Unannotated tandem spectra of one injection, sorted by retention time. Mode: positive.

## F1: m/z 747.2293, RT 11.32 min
117.095 100
175.137 84
417.267 82
438.289 78
446.288 85
447.295 95
475.313 83
504.329 80
621.421 78
737.503 79

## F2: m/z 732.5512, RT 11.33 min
117.095 100
395.255 78
409.271 80
424.276 86
438.291 80
447.295 91
453.297 96
482.315 75
511.338 84
679.462 81

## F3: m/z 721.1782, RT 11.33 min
117.095 100
409.269 75
438.292 95
447.294 84
460.302 70
489.324 80
563.378 64
621.419 74
701.477 88
701.815 72

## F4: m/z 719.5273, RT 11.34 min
117.096 76
175.136 62
233.178 54
431.284 59
438.293 57
447.295 69
679.462 66
716.156 61
716.492 100
716.820 65

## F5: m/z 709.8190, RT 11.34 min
686.806 95
687.140 100
687.475 66
687.811 37
688.139 14
706.152 34
706.486 54
706.823 45
707.156 18
707.477 12

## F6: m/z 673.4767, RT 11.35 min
99.086 50
108.090 45
115.080 47
117.096 100
175.138 82
447.294 65
505.337 74
563.378 50
621.419 61
670.442 56

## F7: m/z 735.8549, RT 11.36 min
117.095 93
395.253 85
409.269 82
424.274 93
438.290 86
447.292 80
453.295 100
467.311 81
482.315 81
511.337 78

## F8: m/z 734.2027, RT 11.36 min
117.095 100
175.136 83
438.289 75
447.295 92
453.295 78
482.315 85
505.337 73
511.339 77
679.460 75
709.470 76

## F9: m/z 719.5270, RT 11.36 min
117.095 100
175.138 69
409.266 70
431.282 74
447.293 82
460.303 81
467.310 78
491.322 69
679.460 78
716.486 69

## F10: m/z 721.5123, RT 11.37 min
117.095 78
402.260 70
409.269 63
431.282 79
438.290 100
447.292 73
460.303 89
467.313 95
489.324 68
679.462 64

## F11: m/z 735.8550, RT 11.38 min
117.096 85
409.269 76
424.274 78
447.294 95
453.296 100
467.312 78
482.316 87
496.331 73
505.337 77
511.338 74

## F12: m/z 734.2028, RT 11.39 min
117.095 100
175.136 85
409.270 88
438.290 83
447.293 89
453.293 94
467.311 73
593.389 75
621.420 80
679.461 83

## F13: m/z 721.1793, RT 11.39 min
117.096 70
402.262 100
409.270 91
431.281 84
438.290 74
447.295 92
460.303 95
467.311 74
489.324 95
679.461 78

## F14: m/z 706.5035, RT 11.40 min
409.269 39
447.294 41
467.312 39
496.332 37
505.336 36
621.417 36
686.805 95
687.139 100
687.472 53
703.478 38

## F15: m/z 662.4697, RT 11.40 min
117.095 78
133.091 100
175.137 67
417.266 75
446.289 65
533.351 68
548.359 67
555.364 73
659.932 74
660.193 77

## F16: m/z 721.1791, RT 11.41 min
117.095 97
409.268 86
431.282 100
438.290 83
447.294 79
460.304 85
467.311 81
489.323 74
518.345 79
679.461 76

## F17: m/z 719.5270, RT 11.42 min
117.096 100
175.136 88
431.282 80
438.289 85
447.294 91
460.303 99
467.311 83
505.336 81
665.444 80
679.462 91

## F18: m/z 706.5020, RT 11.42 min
409.269 95
438.290 98
447.295 96
467.311 91
496.331 72
505.337 76
621.418 79
679.460 100
686.804 83
687.140 97

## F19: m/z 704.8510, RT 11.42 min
409.269 56
438.292 56
447.295 57
467.310 59
496.333 58
505.336 57
679.460 66
701.481 60
701.815 100
702.151 54

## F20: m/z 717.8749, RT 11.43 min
117.095 100
175.137 78
402.260 76
431.282 76
433.278 75
438.290 84
447.294 83
460.304 87
467.311 77
489.323 81

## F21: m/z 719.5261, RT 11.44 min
117.095 86
402.262 69
433.279 83
438.289 100
447.294 73
460.302 83
467.311 71
505.337 73
665.445 73
679.461 73

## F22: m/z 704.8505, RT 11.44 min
389.254 72
409.268 85
438.289 80
447.294 100
467.310 71
505.337 86
563.378 73
621.419 84
679.461 80
701.814 73

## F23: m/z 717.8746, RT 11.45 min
117.095 79
409.269 81
431.282 100
433.279 78
438.290 95
447.296 75
460.304 94
467.311 85
489.323 75
621.419 75

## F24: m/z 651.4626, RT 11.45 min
133.089 72
438.285 71
467.312 80
519.340 84
533.348 76
541.350 74
648.439 86
648.935 70
649.178 71
649.430 100

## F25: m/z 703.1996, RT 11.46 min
389.253 76
409.269 83
438.290 100
447.295 94
467.311 99
496.332 89
505.336 83
563.377 68
621.419 80
679.461 88

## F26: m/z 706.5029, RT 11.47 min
389.252 77
409.270 83
438.290 98
447.294 90
467.311 100
496.332 85
505.335 82
563.377 74
621.419 79
679.461 88

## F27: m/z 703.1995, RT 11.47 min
409.270 79
438.289 100
447.295 100
467.311 97
496.332 86
505.333 80
525.354 70
563.376 70
621.419 80
679.462 93

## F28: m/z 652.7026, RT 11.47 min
117.095 80
389.250 75
410.259 75
424.275 100
438.292 93
475.308 82
482.315 79
511.339 74
563.369 93
569.380 76

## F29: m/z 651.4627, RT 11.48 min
117.096 100
446.291 69
447.291 87
453.294 54
534.344 51
648.435 70
648.784 57
648.935 58
649.426 53
649.453 72

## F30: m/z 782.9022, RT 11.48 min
117.096 100
175.136 89
233.180 72
389.252 71
410.263 75
447.296 86
468.301 73
496.329 73
497.324 80
681.442 68

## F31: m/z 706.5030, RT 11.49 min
389.253 73
409.269 82
438.291 100
447.295 96
467.312 88
496.332 74
505.337 75
563.378 68
621.420 77
679.461 89

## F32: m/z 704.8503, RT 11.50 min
389.254 70
409.269 85
438.291 92
447.295 95
467.312 81
496.334 79
505.337 82
563.379 80
621.420 85
679.462 100

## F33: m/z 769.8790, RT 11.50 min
117.096 100
175.137 73
409.270 74
446.289 97
447.296 85
467.311 76
475.309 87
504.327 76
721.165 86
737.501 78

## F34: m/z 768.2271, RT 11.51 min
99.086 69
117.095 92
175.136 100
388.246 81
446.287 77
475.308 74
563.377 71
679.462 79
720.830 74
721.161 96

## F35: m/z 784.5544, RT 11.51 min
117.096 74
157.126 74
439.282 70
468.304 100
468.802 71
496.332 81
497.322 72
526.343 78
679.460 74
737.505 80

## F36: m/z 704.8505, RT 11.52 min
389.253 69
409.270 81
438.292 100
447.295 88
467.312 88
496.333 71
505.337 90
563.379 77
621.421 78
679.464 89

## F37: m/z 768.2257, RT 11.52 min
99.086 57
117.096 100
157.127 58
175.137 89
409.269 60
446.287 58
447.294 77
467.311 65
621.418 66
721.164 63

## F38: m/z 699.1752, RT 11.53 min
117.096 87
389.254 78
409.271 76
438.292 82
447.295 100
467.312 71
505.336 94
563.378 81
621.420 81
679.463 77

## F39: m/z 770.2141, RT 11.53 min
438.290 92
446.289 83
447.296 76
467.314 81
475.308 89
496.334 82
504.332 100
533.353 82
562.376 75
679.465 77

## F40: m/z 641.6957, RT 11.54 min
157.127 83
366.232 79
409.272 69
460.307 75
489.321 81
496.840 71
497.328 64
505.334 74
540.358 100
576.391 80

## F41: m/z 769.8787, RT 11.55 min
117.096 90
438.291 88
446.286 82
447.293 83
467.312 91
475.309 100
504.330 80
533.353 81
621.419 71
737.506 79

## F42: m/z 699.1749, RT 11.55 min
117.095 84
175.137 66
409.270 67
438.290 67
447.294 100
467.311 72
505.335 85
563.378 82
621.419 75
679.461 80

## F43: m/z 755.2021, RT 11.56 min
117.095 44
438.288 38
467.310 42
482.316 40
505.335 37
511.337 44
679.459 41
706.151 55
706.488 100
706.821 59

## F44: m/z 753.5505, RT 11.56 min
117.095 84
175.137 49
409.269 50
453.297 62
467.311 55
482.318 55
706.157 100
706.489 91
706.823 88
750.515 61

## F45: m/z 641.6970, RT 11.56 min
115.081 64
117.096 59
438.285 81
460.305 59
496.329 100
497.322 59
505.328 65
525.353 98
540.360 57
554.375 62

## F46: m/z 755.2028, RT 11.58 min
117.095 61
424.274 67
438.288 64
482.316 65
496.332 60
511.336 62
706.151 81
706.485 100
706.824 62
737.498 56

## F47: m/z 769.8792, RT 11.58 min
117.094 86
438.291 87
446.285 89
447.295 88
467.310 100
475.306 88
504.330 84
533.347 81
621.417 92
737.500 82

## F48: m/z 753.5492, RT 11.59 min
117.095 54
175.137 52
419.262 47
424.274 55
453.295 53
482.316 50
505.336 48
706.151 67
706.485 100
737.498 54

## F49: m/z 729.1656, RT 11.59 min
706.149 93
706.485 100
706.820 63
707.154 37
707.486 15
707.825 5
725.493 14
725.830 15
726.165 13
726.500 5

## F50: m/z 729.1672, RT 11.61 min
706.151 95
706.486 100
706.821 67
707.154 34
707.489 13
707.822 6
725.497 21
725.835 25
726.167 15
726.503 9

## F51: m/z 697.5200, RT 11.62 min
117.095 67
175.136 76
389.251 66
409.270 82
438.290 83
447.294 86
467.310 100
496.333 80
505.335 83
525.351 69

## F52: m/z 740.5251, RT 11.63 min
117.095 79
175.136 83
389.253 85
431.287 83
460.306 80
489.325 85
720.825 93
721.167 82
721.500 88
737.503 100

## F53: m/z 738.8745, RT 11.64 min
117.096 100
175.137 81
380.248 77
402.264 72
409.270 65
431.284 87
438.292 77
447.294 72
735.500 93
735.841 86

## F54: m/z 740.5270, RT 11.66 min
117.096 82
402.265 85
431.283 86
438.293 100
460.305 92
467.312 90
505.336 85
518.347 92
679.463 81
737.506 87

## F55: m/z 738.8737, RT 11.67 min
117.096 78
175.137 89
409.269 93
431.285 100
438.292 94
447.295 79
460.306 83
489.320 75
621.421 73
723.489 74

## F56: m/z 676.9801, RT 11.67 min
87.050 83
117.096 100
175.138 81
388.245 58
467.313 61
505.332 58
526.349 91
563.370 62
651.427 60
674.952 67

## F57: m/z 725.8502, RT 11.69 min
409.270 30
438.292 39
447.295 29
467.312 32
496.334 30
679.460 30
706.153 97
706.486 100
706.824 71
707.154 29

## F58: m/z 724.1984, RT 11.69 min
389.254 28
438.291 28
447.296 28
496.331 28
706.154 56
706.489 58
720.831 68
721.163 100
721.497 72
721.834 38

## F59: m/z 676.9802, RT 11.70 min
117.095 69
133.091 63
175.137 58
177.119 79
409.271 68
438.291 100
446.288 59
468.304 73
584.382 78
675.457 65

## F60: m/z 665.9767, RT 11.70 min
117.096 78
226.955 54
438.290 66
533.348 58
554.373 68
562.379 55
663.438 72
663.696 74
663.946 100
664.199 53

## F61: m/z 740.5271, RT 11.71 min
402.261 73
409.269 80
431.282 92
438.290 88
460.303 100
467.312 98
489.324 95
496.333 81
518.345 78
737.499 77

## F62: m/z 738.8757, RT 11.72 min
117.096 84
409.270 75
431.282 70
433.279 74
438.291 100
460.303 87
467.310 85
496.334 73
505.335 71
621.419 75

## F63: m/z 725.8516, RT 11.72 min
409.270 88
438.290 100
447.294 69
467.311 81
496.334 66
505.336 57
621.421 62
679.461 59
706.153 79
706.488 82

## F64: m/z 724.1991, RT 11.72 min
117.096 79
409.271 80
438.291 95
447.296 90
467.311 95
496.333 100
505.335 81
679.464 97
720.826 78
721.164 99

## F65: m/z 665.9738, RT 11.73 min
133.090 70
226.956 100
380.249 59
409.269 79
447.293 56
467.315 56
511.340 61
525.352 56
663.441 71
663.688 57

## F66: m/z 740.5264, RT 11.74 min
409.268 87
431.282 90
433.277 70
438.289 100
447.294 84
460.303 93
467.311 85
489.322 82
496.329 79
737.501 81

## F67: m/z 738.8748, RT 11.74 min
431.280 88
438.289 69
460.302 80
467.310 85
489.323 100
496.331 78
665.444 71
679.461 71
723.484 71
736.741 68

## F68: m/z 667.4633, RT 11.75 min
117.096 38
226.955 31
395.250 37
409.266 40
417.266 31
438.288 33
467.314 34
525.353 32
554.370 39
665.956 100

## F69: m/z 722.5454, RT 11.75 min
380.248 75
409.270 75
438.289 100
447.292 95
467.310 96
496.332 100
505.336 73
525.353 71
563.376 65
679.459 83

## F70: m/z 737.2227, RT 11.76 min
117.095 87
409.268 81
431.283 93
438.290 77
447.292 70
460.302 100
467.310 78
489.322 72
518.344 69
723.486 77

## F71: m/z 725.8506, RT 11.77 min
380.248 64
409.269 78
438.290 100
447.292 71
467.309 90
496.331 89
505.335 62
563.375 59
621.417 60
679.460 69

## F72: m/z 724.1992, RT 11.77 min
389.252 73
409.268 78
438.289 90
447.293 99
467.311 98
496.331 76
505.337 86
563.376 70
621.418 73
679.460 100

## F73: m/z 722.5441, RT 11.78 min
380.247 59
389.253 59
409.269 84
438.290 92
447.294 75
467.310 100
496.331 73
525.352 68
621.418 60
679.461 72

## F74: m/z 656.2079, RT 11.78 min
419.257 81
424.275 100
431.277 89
453.295 92
461.296 88
482.314 96
504.335 88
511.336 84
519.333 90
533.349 92

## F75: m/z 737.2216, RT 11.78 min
117.095 73
409.269 69
431.281 96
438.288 100
447.294 73
460.303 84
467.312 88
489.322 83
496.329 72
518.345 72

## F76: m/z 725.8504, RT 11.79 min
380.249 58
389.252 61
409.269 90
438.290 100
447.293 79
467.309 96
496.331 83
525.351 68
621.418 66
679.461 69

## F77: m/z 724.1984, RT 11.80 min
409.268 84
438.290 90
447.292 100
467.311 91
496.332 74
505.336 80
525.351 67
563.377 68
621.419 77
679.460 77

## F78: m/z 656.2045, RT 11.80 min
402.262 83
409.270 66
453.297 69
461.288 67
475.307 65
482.319 76
519.332 80
533.346 75
540.354 100
562.373 70

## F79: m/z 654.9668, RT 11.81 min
175.136 74
226.956 87
424.276 90
431.281 78
439.287 79
446.285 73
453.294 82
504.329 79
511.333 100
540.354 78

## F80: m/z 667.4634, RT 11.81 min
117.095 31
395.251 27
409.267 35
438.289 46
467.308 32
496.330 52
505.322 27
525.350 34
554.373 31
665.961 100

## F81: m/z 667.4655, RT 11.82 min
117.095 27
226.954 29
380.249 31
438.289 28
467.309 35
496.328 46
496.830 27
554.373 36
583.393 27
665.955 100

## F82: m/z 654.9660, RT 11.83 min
388.243 63
395.251 68
475.806 57
482.317 59
496.330 69
511.335 82
519.339 61
525.354 100
621.407 72
651.948 66

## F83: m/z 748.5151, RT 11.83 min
725.499 87
725.833 100
726.166 60
726.501 38
726.836 16
727.164 7
744.841 5
745.172 7
745.507 4
745.831 4

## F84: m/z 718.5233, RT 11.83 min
117.095 76
389.252 67
409.269 82
438.288 95
447.295 100
467.308 95
496.332 75
505.333 79
563.377 69
621.418 76

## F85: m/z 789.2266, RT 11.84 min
117.095 73
175.136 100
417.265 83
438.287 67
446.287 71
475.308 73
737.495 73
740.177 84
740.510 91
740.844 87

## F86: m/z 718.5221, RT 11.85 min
117.095 81
409.268 87
438.289 91
447.294 100
467.312 86
496.330 80
505.335 100
563.377 75
621.418 73
679.460 79

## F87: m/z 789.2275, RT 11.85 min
99.085 93
117.095 100
446.281 80
447.292 86
475.309 79
496.332 75
505.333 97
725.498 83
725.833 90
740.507 98

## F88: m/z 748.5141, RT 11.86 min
725.498 92
725.832 100
726.167 73
726.503 33
726.836 15
744.841 8
745.177 7
745.510 4
745.842 4
746.506 3

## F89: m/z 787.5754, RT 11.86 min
117.095 73
175.135 77
417.267 79
446.286 75
447.294 69
467.313 65
505.334 72
533.351 68
740.178 68
740.506 100

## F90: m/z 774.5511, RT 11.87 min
117.095 31
409.268 27
453.294 29
467.309 27
540.356 24
679.459 24
725.497 83
725.836 100
726.167 59
726.506 31

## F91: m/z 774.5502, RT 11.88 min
117.095 26
424.278 27
453.296 35
467.309 30
482.318 32
496.331 29
679.467 28
725.502 67
725.834 100
726.171 64

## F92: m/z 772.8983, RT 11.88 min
117.096 49
175.137 44
438.291 38
467.312 35
482.315 41
540.360 32
725.503 87
725.835 100
726.172 91
726.505 55

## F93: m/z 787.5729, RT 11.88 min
117.096 100
157.126 53
175.138 55
463.292 56
475.308 72
504.326 60
505.337 51
533.351 73
621.421 66
679.463 74

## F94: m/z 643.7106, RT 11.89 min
431.282 44
467.311 43
483.305 44
489.326 44
497.326 44
504.332 58
640.414 96
640.920 100
641.415 69
641.928 46

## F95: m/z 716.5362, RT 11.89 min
117.094 38
175.137 37
409.271 33
438.292 45
447.293 38
467.310 40
496.334 32
714.478 86
714.727 100
714.981 74

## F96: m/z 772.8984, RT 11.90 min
117.096 37
175.137 39
389.253 35
438.287 34
453.294 37
482.313 35
496.332 37
725.495 100
725.835 91
726.170 76

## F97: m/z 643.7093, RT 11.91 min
431.280 48
467.317 57
496.336 46
526.349 44
554.377 49
570.378 46
640.414 100
640.912 95
641.433 46
641.925 68

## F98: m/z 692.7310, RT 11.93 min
117.096 49
175.138 51
417.272 37
475.313 64
497.332 35
570.374 39
656.431 39
681.458 47
689.208 64
689.455 100

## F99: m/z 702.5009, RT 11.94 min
117.098 54
133.090 64
175.137 48
226.955 88
447.292 53
562.367 44
698.958 100
699.460 67
699.968 70
700.472 50

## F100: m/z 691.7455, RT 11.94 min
99.085 55
117.097 61
175.138 62
226.958 73
432.275 64
497.325 75
519.338 53
688.957 98
689.206 100
689.462 88

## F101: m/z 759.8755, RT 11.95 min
402.261 59
409.269 79
438.288 64
447.297 59
460.300 48
467.308 61
496.328 60
740.171 98
740.509 100
740.844 49

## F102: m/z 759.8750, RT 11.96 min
117.095 74
402.260 71
409.271 92
431.283 87
438.291 72
460.300 74
467.311 100
489.322 74
505.333 70
740.502 90

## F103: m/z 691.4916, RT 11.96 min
115.079 36
117.095 38
216.925 46
226.955 65
417.267 46
504.326 39
547.362 35
688.960 48
689.209 58
689.453 100

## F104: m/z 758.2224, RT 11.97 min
117.096 100
175.136 67
431.284 79
438.287 68
460.302 74
467.313 72
489.318 69
679.463 71
755.183 65
756.492 68

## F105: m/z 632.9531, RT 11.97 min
158.969 28
226.956 100
395.256 20
409.270 26
438.293 32
467.307 19
496.329 28
511.336 19
525.355 26
631.392 28

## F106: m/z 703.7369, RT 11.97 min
99.085 37
158.966 33
175.136 35
226.954 100
409.269 48
447.285 35
482.324 41
496.326 33
562.369 36
576.376 35

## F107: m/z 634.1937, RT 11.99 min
158.968 45
226.955 100
380.244 27
409.274 22
431.278 24
438.289 32
461.292 26
525.352 22
584.396 23
631.406 58

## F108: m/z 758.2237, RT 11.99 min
117.095 77
402.260 61
433.275 63
438.288 62
460.301 100
467.306 79
489.322 81
496.332 66
621.418 77
679.462 68

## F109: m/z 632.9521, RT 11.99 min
158.967 46
226.953 100
438.287 41
460.297 32
467.306 46
490.320 36
496.332 31
518.343 28
583.402 30
631.397 57

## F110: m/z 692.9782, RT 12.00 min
117.095 73
380.248 72
388.235 69
461.292 64
467.308 67
482.318 72
496.330 78
540.355 81
555.364 100
691.471 92

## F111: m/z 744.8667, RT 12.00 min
117.095 20
409.269 21
467.309 28
496.331 28
725.500 100
725.832 99
726.167 75
726.498 29
737.503 22
741.182 21

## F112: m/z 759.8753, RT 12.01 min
117.095 76
402.261 80
431.280 91
438.291 100
447.292 66
467.309 62
489.325 72
496.332 67
518.345 82
547.364 61

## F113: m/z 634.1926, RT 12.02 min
158.967 53
226.955 100
431.283 37
438.289 32
467.311 34
496.334 31
519.333 33
525.356 39
631.405 36
632.419 29

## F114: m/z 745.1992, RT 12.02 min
409.268 38
438.291 43
447.295 28
467.311 48
496.332 38
725.498 90
725.834 100
726.165 51
726.503 32
737.501 31

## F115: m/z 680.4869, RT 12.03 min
117.095 43
388.247 43
446.286 43
677.215 58
677.413 99
677.457 83
677.712 46
677.953 76
678.198 77
678.456 100

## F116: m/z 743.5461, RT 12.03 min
438.289 36
447.294 35
467.310 35
679.462 37
725.498 63
725.836 79
726.170 37
740.173 65
740.507 100
740.843 54

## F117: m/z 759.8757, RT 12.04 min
373.244 71
402.262 71
409.269 91
431.284 86
438.290 82
460.302 73
467.311 93
489.324 74
496.332 100
518.345 72

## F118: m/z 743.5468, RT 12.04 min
409.270 62
438.290 67
447.295 51
467.311 49
496.332 71
525.351 52
679.460 51
725.500 75
725.834 64
740.507 100

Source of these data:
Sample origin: Mus musculus
Mass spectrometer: impact
Method: LC-MS C18 positive ESI, maXis Impact
Extract: 50% methanol
Time: day 49 post-infection
Infection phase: post
Material: feces
Treatment: uninfected control
Latitude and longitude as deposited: 32.84 N, 117.26 W
Health: healthy
Keywords: Chagas, fecal, Trypanosoma cruzi
